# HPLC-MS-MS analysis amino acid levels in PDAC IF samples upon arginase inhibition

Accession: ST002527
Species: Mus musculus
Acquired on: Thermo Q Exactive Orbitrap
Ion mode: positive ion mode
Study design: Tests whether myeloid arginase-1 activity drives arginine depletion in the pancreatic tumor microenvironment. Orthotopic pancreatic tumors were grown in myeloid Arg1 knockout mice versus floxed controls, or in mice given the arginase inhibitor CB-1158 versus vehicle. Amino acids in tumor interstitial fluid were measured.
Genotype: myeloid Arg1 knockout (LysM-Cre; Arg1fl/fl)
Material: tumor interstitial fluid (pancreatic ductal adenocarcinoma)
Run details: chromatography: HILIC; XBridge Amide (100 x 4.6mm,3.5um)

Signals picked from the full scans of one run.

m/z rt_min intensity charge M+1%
429.2519 3.71 1.0e5 - -
134.0964 3.71 1.0e5 - -
476.3213 3.71 1.0e5 - -
219.1952 3.71 7.3e4 - -
230.1748 3.71 6.8e4 - -
299.1484 3.74 7.0e5 1 15
327.2525 3.74 6.6e5 1 21
108.0580 3.74 4.4e5 - -
339.2888 3.74 4.2e5 1 29
353.2682 3.74 3.7e5 1 27
413.2671 3.74 3.4e5 1 35
400.3783 3.74 2.9e5 - -
176.1068 3.74 2.3e5 - -
371.2790 3.74 2.1e5 - -
265.2524 3.74 1.9e5 - -
482.4043 3.74 1.9e5 1 31
132.0807 3.74 1.9e5 - -
279.1225 3.74 1.8e5 - -
484.3829 3.74 1.7e5 - -
113.2903 3.74 1.5e5 - -
277.1068 3.74 1.3e5 - -
431.9173 3.74 1.2e5 - -
414.9115 3.74 1.2e5 - -
108.3088 3.74 1.2e5 - -
129.0545 3.74 1.1e5 - -
352.3053 3.74 1.1e5 - -
403.3417 3.74 1.0e5 - -
300.2895 3.74 1.0e5 - -
104.0522 3.74 1.0e5 - -
374.3250 3.74 9.8e4 - -
491.3735 3.74 8.4e4 - -
205.1431 3.74 7.9e4 - -
105.0662 3.74 7.7e4 - -
341.2674 3.74 6.0e4 - -
455.3331 3.76 8.3e5 1 29
415.2342 3.76 7.4e5 1 20
434.3833 3.76 5.3e5 1 37
383.2188 3.76 5.1e5 1 22
436.3994 3.76 4.9e5 1 22
397.2925 3.76 4.1e5 1 36
